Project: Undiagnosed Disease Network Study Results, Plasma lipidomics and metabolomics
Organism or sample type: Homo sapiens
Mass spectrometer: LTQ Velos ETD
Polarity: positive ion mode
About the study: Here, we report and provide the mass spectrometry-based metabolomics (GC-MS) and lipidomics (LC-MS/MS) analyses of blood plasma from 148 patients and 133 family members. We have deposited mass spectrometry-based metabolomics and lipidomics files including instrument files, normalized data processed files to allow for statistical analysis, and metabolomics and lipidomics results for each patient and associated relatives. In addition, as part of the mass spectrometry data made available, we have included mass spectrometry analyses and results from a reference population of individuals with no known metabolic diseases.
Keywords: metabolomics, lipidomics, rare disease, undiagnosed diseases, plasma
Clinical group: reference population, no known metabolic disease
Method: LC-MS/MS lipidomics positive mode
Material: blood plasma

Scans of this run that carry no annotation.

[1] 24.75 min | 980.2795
> 147.0658 (152)
> 149.0453 (776)
> 167.0558 (125)
> 207.0334 (148)
> 209.0109 (62)
> 221.0849 (954)
> 225.0436 (646)
> 239.0954 (344)
> 266.9998 (112)
> 281.0517 (1000)
> 285.0103 (333)
> 295.1041 (54)
> 299.0624 (889)
> 324.9868 (41)
> 326.9671 (114)
> 341.0187 (823)
> 344.9783 (188)
> 355.0709 (965)
> 359.0292 (766)
> 400.9865 (206)
> 415.0374 (464)
> 418.9962 (88)
> 429.0894 (253)
> 475.0055 (76)

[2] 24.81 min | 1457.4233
> 324.9980 (113)
> 341.1100 (147)
> 342.1823 (81)
> 345.0770 (56)
> 355.0520 (429)
> 356.1477 (113)
> 357.1539 (76)
> 415.4963 (74)
> 429.1664 (586)
> 430.1352 (212)
> 445.0427 (69)
> 503.1806 (189)
> 504.2467 (185)
> 505.2296 (128)
> 577.2261 (83)
> 652.2285 (64)
> 1085.7821 (56)
> 1113.5784 (92)
> 1200.5033 (65)
> 1247.4082 (150)
> 1261.3381 (93)
> 1321.0422 (159)
> 1334.2065 (89)
> 1335.2821 (681)
> 1342.5543 (55)
> 1351.2540 (450)
> 1373.7045 (73)
> 1392.7357 (150)
> 1393.5985 (113)
> 1400.3054 (73)
> 1407.5228 (169)
> 1408.8657 (992)
> 1409.5421 (1000)
> 1422.4880 (242)
> 1423.3999 (381)
> 1440.8663 (353)

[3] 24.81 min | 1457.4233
> 325.1318 (136)
> 341.0554 (79)
> 355.1505 (442)
> 356.1270 (145)
> 371.1478 (70)
> 429.1358 (512)
> 430.1019 (191)
> 503.1945 (377)
> 504.1877 (237)
> 578.1131 (215)
> 873.2179 (89)
> 918.0090 (91)
> 963.6910 (75)
> 970.8003 (56)
> 1019.8534 (81)
> 1046.6311 (69)
> 1158.8811 (79)
> 1199.9221 (62)
> 1209.1514 (83)
> 1327.0917 (135)
> 1344.7836 (60)
> 1368.9437 (145)
> 1371.8717 (100)
> 1391.5938 (62)
> 1394.7610 (68)
> 1397.0378 (62)
> 1399.3801 (129)
> 1406.2311 (201)
> 1407.3616 (536)
> 1408.1831 (1000)
> 1419.0460 (62)
> 1421.8311 (124)
> 1422.5474 (159)
> 1433.3191 (56)
> 1438.9952 (134)
> 1439.8959 (82)

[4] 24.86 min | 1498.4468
> 330.0748 (142)
> 718.3606 (262)
> 745.7750 (345)
> 778.6853 (124)
> 839.7094 (205)
> 898.7806 (303)
> 1074.3756 (231)
> 1097.8142 (267)
> 1162.1333 (130)
> 1169.7150 (452)
> 1195.8955 (258)
> 1296.3018 (259)
> 1307.2368 (458)
> 1312.5652 (147)
> 1380.2222 (163)
> 1410.4882 (373)
> 1413.3403 (126)
> 1414.2162 (305)
> 1431.6412 (192)
> 1437.8213 (338)
> 1441.2037 (230)
> 1445.5427 (339)
> 1448.1627 (302)
> 1449.3708 (568)
> 1450.2267 (1000)
> 1451.1379 (680)
> 1452.0956 (263)
> 1452.7297 (277)
> 1453.9650 (306)
> 1455.1219 (637)
> 1462.3221 (551)
> 1463.3101 (175)
> 1470.6393 (278)
> 1479.8884 (435)
> 1480.9073 (731)
> 1481.7067 (430)

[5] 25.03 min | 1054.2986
> 147.0662 (171)
> 149.0454 (730)
> 150.0439 (68)
> 167.0560 (132)
> 207.0331 (142)
> 209.0126 (57)
> 221.0851 (918)
> 222.0856 (199)
> 225.0436 (572)
> 226.0435 (125)
> 239.0955 (362)
> 240.0963 (102)
> 266.9998 (168)
> 281.0518 (872)
> 282.0523 (289)
> 285.0105 (414)
> 286.0102 (121)
> 295.1034 (49)
> 299.0626 (689)
> 300.0627 (252)
> 326.9668 (106)
> 341.0191 (559)
> 342.0192 (232)
> 344.9778 (192)
> 345.9771 (75)
> 355.0710 (1000)
> 356.0717 (553)
> 359.0294 (506)
> 360.0294 (229)
> 400.9865 (185)
> 401.9860 (78)
> 415.0379 (311)
> 416.0384 (177)
> 418.9980 (67)
> 429.0876 (96)
> 430.0923 (67)

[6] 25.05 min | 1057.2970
> 147.0661 (197)
> 149.0453 (1000)
> 150.0442 (169)
> 151.0425 (119)
> 167.0559 (149)
> 207.0332 (151)
> 221.0850 (968)
> 222.0856 (347)
> 223.0817 (190)
> 225.0437 (677)
> 226.0432 (194)
> 239.0954 (417)
> 240.0969 (128)
> 267.0005 (125)
> 281.0517 (825)
> 282.0517 (386)
> 283.0495 (254)
> 285.0102 (423)
> 286.0106 (189)
> 299.0625 (736)
> 300.0628 (335)
> 301.0598 (292)
> 341.0188 (460)
> 342.0191 (326)
> 343.0173 (209)
> 344.9776 (137)
> 355.0711 (853)
> 356.0720 (638)
> 357.0686 (506)
> 358.0686 (170)
> 359.0298 (436)
> 360.0300 (316)
> 361.0272 (243)
> 415.0380 (225)
> 416.0379 (237)
> 417.0361 (208)

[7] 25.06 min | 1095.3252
> 403.7460 (136)
> 548.7783 (285)
> 594.0666 (169)
> 707.8268 (233)
> 735.7524 (241)
> 772.5570 (123)
> 785.7010 (257)
> 822.8710 (153)
> 839.7590 (136)
> 851.4594 (217)
> 854.1234 (150)
> 879.2565 (219)
> 904.1130 (145)
> 911.7302 (177)
> 936.9866 (123)
> 950.8199 (164)
> 982.2183 (165)
> 992.3820 (148)
> 1008.1796 (202)
> 1009.7495 (285)
> 1018.8885 (153)
> 1022.1174 (319)
> 1024.2549 (267)
> 1033.0836 (150)
> 1035.9175 (296)
> 1036.9364 (148)
> 1038.2020 (132)
> 1059.0449 (397)
> 1059.7009 (134)
> 1060.9554 (240)
> 1065.1649 (352)
> 1074.8895 (369)
> 1076.1047 (782)
> 1077.1661 (1000)
> 1078.0079 (348)
> 1083.6156 (223)

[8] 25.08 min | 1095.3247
> 291.1316 (821)
> 293.3663 (137)
> 428.4462 (632)
> 501.3648 (223)
> 543.5797 (572)
> 729.8015 (104)
> 745.4229 (862)
> 767.6086 (442)
> 837.9565 (812)
> 847.0806 (162)
> 909.6663 (322)
> 912.2451 (510)
> 943.9612 (196)
> 976.8093 (490)
> 977.4919 (954)
> 984.6693 (401)
> 1024.1846 (842)
> 1037.1697 (1000)
> 1039.1604 (150)
> 1039.9988 (109)
> 1043.3406 (229)
> 1061.9551 (585)
> 1074.7249 (432)
> 1079.6554 (846)
> 1080.3771 (193)

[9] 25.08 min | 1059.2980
> 266.9797 (116)
> 268.0166 (87)
> 269.0203 (143)
> 281.0675 (338)
> 282.0302 (236)
> 283.0349 (345)
> 284.0648 (169)
> 285.0112 (105)
> 299.0065 (100)
> 300.0300 (90)
> 301.0283 (84)
> 326.9564 (84)
> 340.9927 (87)
> 341.9615 (113)
> 343.0206 (126)
> 343.9892 (72)
> 355.0740 (588)
> 356.0742 (730)
> 357.0517 (1000)
> 358.0775 (577)
> 359.0383 (257)
> 360.1081 (94)
> 429.1105 (222)
> 430.0378 (273)
> 431.0768 (510)
> 432.0806 (359)
> 433.1432 (178)
> 503.1418 (145)
> 504.1402 (202)
> 505.1111 (409)
> 506.1018 (334)
> 507.1028 (213)
> 508.0670 (123)
> 579.0941 (68)
> 580.1270 (88)
> 1042.2544 (285)

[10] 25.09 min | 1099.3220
> 257.8930 (128)
> 377.2487 (412)
> 466.3383 (439)
> 678.6907 (216)
> 708.5155 (497)
> 746.6865 (552)
> 765.1812 (233)
> 782.6966 (452)
> 804.7653 (341)
> 829.8729 (589)
> 831.0262 (178)
> 846.0750 (694)
> 861.6130 (341)
> 883.8547 (446)
> 899.9891 (139)
> 964.8583 (237)
> 978.8664 (157)
> 984.1627 (289)
> 1011.1743 (443)
> 1014.2975 (298)
> 1020.8488 (196)
> 1026.2150 (206)
> 1039.0885 (543)
> 1039.9604 (904)
> 1040.8153 (763)
> 1060.5559 (177)
> 1061.7786 (255)
> 1063.4282 (1000)
> 1064.2041 (703)
> 1065.1993 (290)
> 1071.5020 (154)
> 1075.0363 (131)
> 1077.1118 (170)
> 1082.1815 (826)
> 1082.9875 (229)
> 1088.7163 (284)

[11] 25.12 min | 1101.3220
> 267.2020 (145)
> 281.0988 (390)
> 282.1601 (166)
> 341.1494 (231)
> 355.0831 (394)
> 356.1365 (381)
> 381.3682 (113)
> 429.1354 (262)
> 430.1259 (208)
> 503.2211 (198)
> 699.7408 (272)
> 711.7535 (122)
> 970.8157 (142)
> 973.7206 (154)
> 991.8997 (126)
> 1013.1535 (309)
> 1014.1689 (136)
> 1015.8251 (163)
> 1016.6403 (191)
> 1027.9130 (117)
> 1030.0210 (387)
> 1041.2179 (1000)
> 1042.0195 (746)
> 1042.9314 (562)
> 1044.0664 (129)
> 1057.0741 (182)
> 1058.1656 (204)
> 1062.9954 (182)
> 1064.9927 (496)
> 1065.8440 (937)
> 1070.7811 (117)
> 1076.0255 (444)
> 1082.2656 (167)
> 1083.1848 (770)
> 1084.0310 (352)
> 1085.0078 (280)

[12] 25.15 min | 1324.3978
> 129.8801 (42)
> 155.0644 (41)
> 223.0652 (110)
> 237.0797 (1000)
> 238.0812 (187)
> 239.0766 (116)
> 250.8676 (51)
> 311.1010 (45)
> 352.0485 (41)
> 464.4693 (47)
> 532.8002 (45)
> 613.1678 (44)
> 613.3945 (42)
> 650.4360 (44)
> 671.4258 (42)
> 690.5969 (42)
> 746.8951 (50)
> 764.7884 (45)
> 796.3394 (41)
> 814.8962 (49)
> 860.4472 (41)
> 863.0717 (43)
> 895.0828 (46)
> 1205.7456 (44)

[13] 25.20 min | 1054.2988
> 147.0659 (124)
> 149.0453 (599)
> 167.0562 (75)
> 184.0740 (75)
> 207.0327 (130)
> 209.0123 (40)
> 221.0851 (801)
> 225.0436 (516)
> 239.0954 (294)
> 266.9995 (135)
> 281.0518 (831)
> 285.0103 (326)
> 295.1048 (47)
> 299.0624 (721)
> 326.9671 (103)
> 341.0186 (529)
> 344.9777 (151)
> 355.0709 (1000)
> 359.0295 (509)
> 400.9865 (197)
> 415.0376 (346)
> 418.9979 (46)
> 429.0898 (146)
> 460.9503 (44)
> 475.0045 (56)

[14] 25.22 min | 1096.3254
> 283.3368 (122)
> 407.2896 (97)
> 430.2609 (88)
> 565.6818 (113)
> 646.3753 (86)
> 672.6290 (92)
> 708.5820 (108)
> 709.6242 (126)
> 725.6609 (215)
> 726.9097 (104)
> 727.5935 (231)
> 752.6814 (86)
> 760.3755 (88)
> 767.6095 (163)
> 797.3762 (87)
> 815.8471 (227)
> 840.6986 (160)
> 862.1820 (83)
> 895.0563 (97)
> 907.6016 (151)
> 923.3408 (109)
> 974.6141 (94)
> 993.6250 (97)
> 996.2075 (197)
> 1011.2952 (224)
> 1012.0411 (95)
> 1035.0078 (158)
> 1036.1000 (179)
> 1036.9086 (543)
> 1051.1556 (118)
> 1059.7444 (207)
> 1061.6351 (167)
> 1076.0458 (362)
> 1078.3755 (1000)
> 1079.2931 (312)
> 1079.9166 (213)

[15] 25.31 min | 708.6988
> 411.3804 (46)
> 620.3809 (43)
> 623.7382 (42)
> 632.6904 (526)
> 648.5801 (83)
> 650.6719 (1000)
> 651.4365 (70)
> 652.3556 (60)
> 663.5255 (393)
> 672.5877 (65)
> 673.4484 (52)
> 689.8241 (66)
> 690.7587 (633)
> 691.6196 (149)

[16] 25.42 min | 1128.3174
> 147.0661 (154)
> 149.0454 (779)
> 150.0442 (64)
> 167.0560 (112)
> 207.0332 (152)
> 209.0122 (57)
> 221.0852 (1000)
> 222.0854 (185)
> 225.0438 (714)
> 226.0443 (132)
> 239.0957 (339)
> 240.0972 (70)
> 267.0002 (184)
> 268.0002 (56)
> 281.0520 (743)
> 282.0524 (250)
> 285.0106 (437)
> 286.0110 (116)
> 299.0627 (638)
> 300.0633 (178)
> 326.9666 (106)
> 341.0191 (702)
> 342.0196 (274)
> 344.9777 (152)
> 345.9775 (53)
> 355.0713 (865)
> 356.0719 (390)
> 359.0297 (597)
> 360.0300 (225)
> 400.9864 (180)
> 401.9874 (85)
> 415.0381 (243)
> 416.0380 (131)
> 418.9969 (79)
> 429.0894 (141)
> 430.0912 (96)

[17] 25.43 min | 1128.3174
> 147.0660 (145)
> 149.0452 (685)
> 167.0558 (95)
> 207.0328 (156)
> 209.0118 (61)
> 221.0849 (927)
> 225.0434 (711)
> 239.0955 (355)
> 266.9996 (208)
> 281.0516 (822)
> 283.0313 (42)
> 285.0102 (421)
> 295.1053 (42)
> 299.0625 (639)
> 324.9880 (59)
> 326.9669 (98)
> 341.0185 (776)
> 344.9767 (165)
> 355.0708 (1000)
> 359.0293 (667)
> 400.9859 (238)
> 415.0377 (312)
> 418.9965 (108)
> 429.0900 (199)
> 475.0043 (54)

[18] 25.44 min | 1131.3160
> 147.0661 (214)
> 149.0452 (887)
> 150.0441 (130)
> 167.0557 (137)
> 207.0328 (182)
> 221.0850 (1000)
> 222.0855 (335)
> 223.0811 (167)
> 225.0435 (734)
> 226.0436 (216)
> 227.0389 (123)
> 239.0955 (331)
> 267.0001 (163)
> 281.0517 (724)
> 282.0520 (365)
> 283.0489 (229)
> 285.0103 (420)
> 286.0103 (174)
> 287.0072 (166)
> 299.0625 (652)
> 300.0630 (293)
> 301.0597 (200)
> 341.0187 (591)
> 342.0193 (370)
> 343.0170 (280)
> 344.9769 (135)
> 355.0710 (746)
> 356.0718 (457)
> 357.0684 (403)
> 359.0293 (529)
> 360.0298 (310)
> 361.0271 (310)
> 400.9850 (138)
> 401.9874 (128)
> 415.0373 (165)
> 416.0377 (146)

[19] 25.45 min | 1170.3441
> 302.2488 (165)
> 429.0074 (144)
> 591.7820 (346)
> 713.4659 (342)
> 731.6786 (188)
> 841.7351 (186)
> 881.5209 (253)
> 887.3701 (299)
> 914.4009 (140)
> 921.4769 (169)
> 929.0041 (301)
> 941.9183 (245)
> 981.3753 (306)
> 997.0348 (209)
> 1017.9024 (146)
> 1038.8479 (145)
> 1086.1281 (415)
> 1087.1647 (423)
> 1094.8762 (253)
> 1111.1820 (1000)
> 1111.9467 (276)
> 1113.5145 (311)
> 1121.6860 (188)
> 1123.0190 (160)
> 1124.7709 (285)
> 1126.3142 (120)
> 1132.1188 (207)
> 1134.1248 (513)
> 1135.1023 (125)
> 1135.8047 (120)
> 1137.0422 (318)
> 1140.7218 (281)
> 1146.8529 (193)
> 1152.0284 (397)
> 1153.4077 (932)
> 1154.4360 (289)

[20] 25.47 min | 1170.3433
> 403.6886 (189)
> 765.2611 (92)
> 812.3159 (205)
> 836.9254 (343)
> 845.8458 (309)
> 882.2468 (269)
> 969.9506 (77)
> 1085.3917 (943)
> 1109.1022 (409)
> 1110.2039 (200)
> 1116.8617 (418)
> 1123.6729 (412)
> 1134.0813 (429)
> 1134.7981 (103)
> 1157.7241 (70)
> 1161.9414 (1000)

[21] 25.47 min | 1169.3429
> 420.4076 (474)
> 471.5508 (196)
> 621.4482 (437)
> 627.6031 (301)
> 811.3466 (834)
> 820.7617 (324)
> 823.8675 (95)
> 854.0514 (327)
> 859.8397 (228)
> 866.7538 (138)
> 911.2002 (577)
> 968.1025 (377)
> 974.0174 (304)
> 1006.0612 (570)
> 1016.9183 (220)
> 1025.6548 (309)
> 1028.0670 (239)
> 1039.7618 (564)
> 1047.7388 (107)
> 1069.3990 (564)
> 1084.6715 (673)
> 1095.1182 (596)
> 1109.2681 (976)
> 1110.1119 (806)
> 1110.7722 (878)
> 1111.7739 (824)
> 1116.7653 (222)
> 1123.0184 (720)
> 1130.9719 (362)
> 1133.2122 (556)
> 1151.2407 (803)
> 1152.0668 (1000)
> 1158.0256 (289)

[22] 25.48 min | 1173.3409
> 576.8715 (344)
> 631.5107 (854)
> 743.5212 (171)
> 745.4982 (676)
> 804.8484 (595)
> 808.5280 (309)
> 817.4774 (766)
> 869.7706 (273)
> 883.7988 (208)
> 903.1617 (904)
> 940.8259 (1000)
> 950.9381 (196)
> 1050.7733 (694)
> 1060.0383 (197)
> 1085.0929 (185)
> 1113.1555 (804)
> 1113.8811 (262)
> 1115.5325 (477)
> 1133.7950 (891)
> 1135.7648 (414)

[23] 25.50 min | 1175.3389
> 281.1612 (116)
> 299.1218 (133)
> 315.3394 (127)
> 341.2272 (117)
> 352.3010 (172)
> 355.2972 (470)
> 498.1853 (144)
> 503.2408 (127)
> 591.4180 (166)
> 667.3745 (100)
> 751.8367 (115)
> 785.8670 (181)
> 872.8832 (246)
> 919.7475 (96)
> 925.3530 (363)
> 933.5749 (116)
> 953.1105 (389)
> 959.9799 (120)
> 990.2789 (133)
> 1005.2842 (119)
> 1008.6851 (207)
> 1022.1002 (157)
> 1041.4360 (118)
> 1088.1060 (113)
> 1112.1102 (99)
> 1115.1698 (322)
> 1116.9114 (171)
> 1129.2661 (226)
> 1130.6823 (174)
> 1132.7228 (127)
> 1137.5853 (106)
> 1139.9969 (176)
> 1143.1232 (107)
> 1152.1753 (178)
> 1156.8868 (1000)
> 1158.1792 (374)

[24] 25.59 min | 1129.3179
> 117.9278 (74)
> 147.0657 (133)
> 149.0453 (767)
> 167.0557 (141)
> 207.0347 (167)
> 209.0129 (84)
> 221.0849 (1000)
> 222.0877 (146)
> 223.0810 (86)
> 225.0434 (828)
> 226.0439 (152)
> 239.0962 (440)
> 267.0006 (196)
> 268.0005 (110)
> 281.0514 (886)
> 282.0526 (164)
> 283.0473 (87)
> 285.0103 (471)
> 286.0086 (162)
> 299.0623 (709)
> 300.0627 (164)
> 301.0598 (140)
> 341.0186 (592)
> 342.0185 (153)
> 343.0164 (189)
> 344.9760 (121)
> 355.0714 (807)
> 356.0714 (289)
> 357.0695 (326)
> 359.0291 (465)
> 360.0281 (258)
> 361.0252 (231)
> 400.9859 (143)
> 415.0369 (257)
> 416.0361 (111)
> 429.0861 (112)

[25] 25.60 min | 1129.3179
> 147.0661 (156)
> 149.0452 (706)
> 167.0561 (132)
> 177.0699 (49)
> 207.0340 (164)
> 221.0849 (925)
> 222.0854 (127)
> 225.0437 (719)
> 226.0440 (104)
> 239.0958 (333)
> 267.0007 (179)
> 281.0518 (811)
> 282.0526 (212)
> 285.0100 (442)
> 286.0113 (117)
> 299.0621 (733)
> 300.0630 (195)
> 324.9890 (71)
> 326.9662 (136)
> 341.0190 (754)
> 342.0176 (341)
> 344.9794 (136)
> 355.0707 (1000)
> 356.0717 (354)
> 359.0291 (586)
> 360.0298 (313)
> 373.3183 (47)
> 400.9868 (142)
> 401.9848 (81)
> 415.0378 (285)
> 416.0389 (113)
> 418.9970 (63)
> 429.0920 (141)
> 430.0895 (102)
> 741.8672 (49)
> 911.1500 (49)

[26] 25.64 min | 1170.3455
> 341.3298 (72)
> 393.1085 (73)
> 602.7722 (90)
> 747.4210 (64)
> 754.7024 (110)
> 808.9926 (73)
> 832.0320 (71)
> 840.8846 (85)
> 861.6796 (68)
> 873.4987 (93)
> 890.0205 (81)
> 911.1547 (95)
> 943.2137 (64)
> 956.4932 (101)
> 999.1794 (83)
> 1035.9282 (64)
> 1041.4552 (102)
> 1051.8790 (138)
> 1078.9187 (115)
> 1082.6941 (108)
> 1086.8547 (79)
> 1097.1143 (234)
> 1111.3306 (82)
> 1112.3477 (151)
> 1113.4628 (246)
> 1118.5607 (73)
> 1121.5331 (72)
> 1123.6095 (93)
> 1124.9642 (68)
> 1135.0437 (298)
> 1135.6487 (68)
> 1137.4464 (96)
> 1143.1498 (126)
> 1153.3350 (1000)
> 1154.1600 (463)
> 1156.8732 (64)

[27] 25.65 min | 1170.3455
> 658.8018 (109)
> 727.5542 (217)
> 753.6861 (1000)
> 816.9656 (105)
> 835.8802 (155)
> 843.5236 (101)
> 850.5433 (182)
> 866.2381 (184)
> 867.7538 (138)
> 899.0983 (125)
> 918.3098 (157)
> 928.9458 (132)
> 938.5427 (108)
> 1033.9470 (118)
> 1036.7646 (111)
> 1055.0271 (103)
> 1056.0265 (202)
> 1056.8770 (104)
> 1070.1854 (263)
> 1085.8636 (315)
> 1090.5948 (117)
> 1107.1260 (154)
> 1108.1422 (143)
> 1110.0829 (305)
> 1110.9510 (169)
> 1112.5015 (283)
> 1113.1820 (107)
> 1124.2163 (200)
> 1128.1631 (143)
> 1132.8890 (168)
> 1134.9203 (187)
> 1140.1655 (152)
> 1150.1263 (135)
> 1152.0714 (363)
> 1152.9602 (447)
> 1153.8501 (133)

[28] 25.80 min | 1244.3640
> 419.7418 (99)
> 503.8115 (109)
> 518.7316 (124)
> 822.9619 (128)
> 855.2286 (100)
> 881.6351 (55)
> 895.1151 (73)
> 937.0607 (171)
> 981.5884 (202)
> 1098.4061 (227)
> 1114.0839 (242)
> 1131.2378 (119)
> 1160.1432 (263)
> 1185.9071 (190)
> 1190.0540 (214)
> 1205.7322 (279)
> 1209.8557 (160)
> 1216.1736 (317)
> 1217.7146 (112)
> 1227.3059 (1000)
> 1228.0214 (350)

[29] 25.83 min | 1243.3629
> 1006.5162 (219)
> 1053.1053 (345)
> 1112.0454 (111)
> 1114.1904 (790)
> 1132.0228 (215)
> 1190.5743 (247)
> 1191.8906 (169)
> 1206.7789 (109)
> 1207.4067 (225)
> 1209.2867 (686)
> 1222.7167 (146)
> 1226.1582 (756)
> 1227.0547 (1000)

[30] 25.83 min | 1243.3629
> 387.0782 (113)
> 542.4008 (120)
> 606.7536 (104)
> 731.9927 (151)
> 753.9495 (250)
> 796.5612 (56)
> 803.3255 (180)
> 865.9270 (206)
> 885.5989 (186)
> 904.3008 (76)
> 942.4592 (102)
> 953.1055 (87)
> 986.9498 (123)
> 987.6504 (118)
> 1037.1337 (145)
> 1048.8907 (77)
> 1054.1066 (189)
> 1057.4620 (189)
> 1059.6315 (75)
> 1095.2285 (89)
> 1097.7325 (146)
> 1119.4714 (70)
> 1155.0813 (140)
> 1158.5693 (316)
> 1168.9535 (58)
> 1183.2029 (122)
> 1186.2166 (197)
> 1200.5646 (192)
> 1202.9587 (186)
> 1207.2583 (101)
> 1208.0422 (197)
> 1213.0703 (130)
> 1224.0540 (105)
> 1225.0272 (1000)
> 1226.0326 (423)
> 1237.3605 (81)

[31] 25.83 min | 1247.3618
> 481.3213 (163)
> 507.5465 (541)
> 633.5099 (213)
> 843.9274 (645)
> 849.2533 (140)
> 850.6384 (65)
> 857.8579 (432)
> 870.6689 (680)
> 887.6610 (272)
> 913.5553 (354)
> 958.5239 (555)
> 1015.0502 (298)
> 1027.8918 (250)
> 1043.8387 (177)
> 1071.1290 (675)
> 1115.5360 (663)
> 1133.2184 (674)
> 1161.9257 (428)
> 1188.5208 (424)
> 1200.4602 (114)
> 1201.2123 (1000)
> 1207.2405 (390)
> 1209.7368 (352)
> 1214.2336 (553)
> 1230.1279 (756)
> 1237.7239 (261)
> 1238.6661 (87)

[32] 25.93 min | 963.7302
> 291.2195 (244)
> 347.2596 (157)
> 655.5625 (1000)
> 945.8051 (270)
> 946.8359 (45)

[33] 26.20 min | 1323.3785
> 504.5338 (318)
> 593.5203 (443)
> 601.4827 (432)
> 792.6528 (301)
> 809.1151 (522)
> 837.5311 (302)
> 866.8792 (337)
> 882.7506 (359)
> 932.9757 (547)
> 936.4169 (367)
> 950.7244 (294)
> 965.1237 (417)
> 966.0065 (350)
> 1012.9448 (252)
> 1071.0557 (262)
> 1079.4214 (322)
> 1110.0282 (292)
> 1122.2368 (364)
> 1193.7939 (310)
> 1208.9658 (307)
> 1218.2345 (412)
> 1219.6143 (363)
> 1226.0793 (429)
> 1238.2993 (296)
> 1249.2654 (364)
> 1251.9718 (594)
> 1264.4906 (372)
> 1267.9088 (550)
> 1278.2209 (316)
> 1280.2057 (898)
> 1282.0728 (273)
> 1285.4412 (799)
> 1292.3040 (262)
> 1294.5802 (369)
> 1305.3223 (1000)
> 1308.8551 (477)

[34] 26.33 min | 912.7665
> 601.6274 (1000)
> 613.5643 (43)
> 877.8527 (47)
> 895.8037 (671)

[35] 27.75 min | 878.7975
> 575.7006 (78)
> 576.6390 (50)
> 577.6437 (195)
> 578.6042 (191)
> 579.6132 (198)
> 580.6563 (137)
> 581.6601 (89)
> 597.5934 (858)
> 599.6094 (693)
> 601.6492 (102)
> 602.6702 (50)
> 603.6100 (154)
> 604.6262 (218)
> 605.6512 (166)
> 623.6048 (1000)
> 625.6638 (48)
> 861.9301 (250)

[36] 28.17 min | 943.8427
> 237.0292 (49)
> 577.5920 (156)
> 592.6404 (261)
> 593.6723 (142)
> 595.5131 (49)
> 599.6134 (60)
> 601.5926 (41)
> 604.7796 (89)
> 619.5201 (42)
> 621.1758 (46)
> 641.6620 (46)
> 642.5607 (63)
> 643.6378 (193)
> 645.7631 (84)
> 647.6270 (47)
> 648.8130 (66)
> 654.7758 (135)
> 655.7108 (71)
> 660.6508 (41)
> 661.5632 (64)
> 841.5694 (43)
> 883.5864 (155)
> 907.9094 (89)
> 908.9705 (103)
> 925.9086 (1000)
> 926.9505 (491)

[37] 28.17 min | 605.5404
> 247.3043 (251)
> 265.3036 (1000)
> 266.2927 (870)
> 267.2846 (69)
> 321.3466 (163)
> 322.3228 (184)
> 323.3152 (42)
> 339.3499 (162)
> 340.3273 (221)
> 530.5430 (272)
> 531.5534 (44)
> 548.5474 (68)

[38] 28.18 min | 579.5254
> 266.3192 (1000)
> 267.3308 (72)
> 313.3516 (139)
> 321.3636 (132)
> 322.3783 (194)
> 504.6023 (187)
> 522.6285 (51)

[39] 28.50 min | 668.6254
> 95.9045 (57)
> 97.8719 (76)
> 111.9124 (73)
> 159.8683 (65)
> 186.0021 (66)
> 205.1293 (69)
> 275.0938 (66)
> 283.2642 (1000)
> 311.2953 (982)
> 436.4573 (66)
> 502.9973 (69)
> 535.5050 (56)
> 650.6379 (112)
> 668.6216 (892)

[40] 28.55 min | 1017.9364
> 369.3786 (1000)
> 370.3839 (580)
> 493.5439 (104)
> 494.5568 (78)
> 565.6448 (80)
> 566.6326 (63)
> 647.6993 (192)
> 648.6959 (258)
> 649.7272 (454)
> 650.7018 (561)
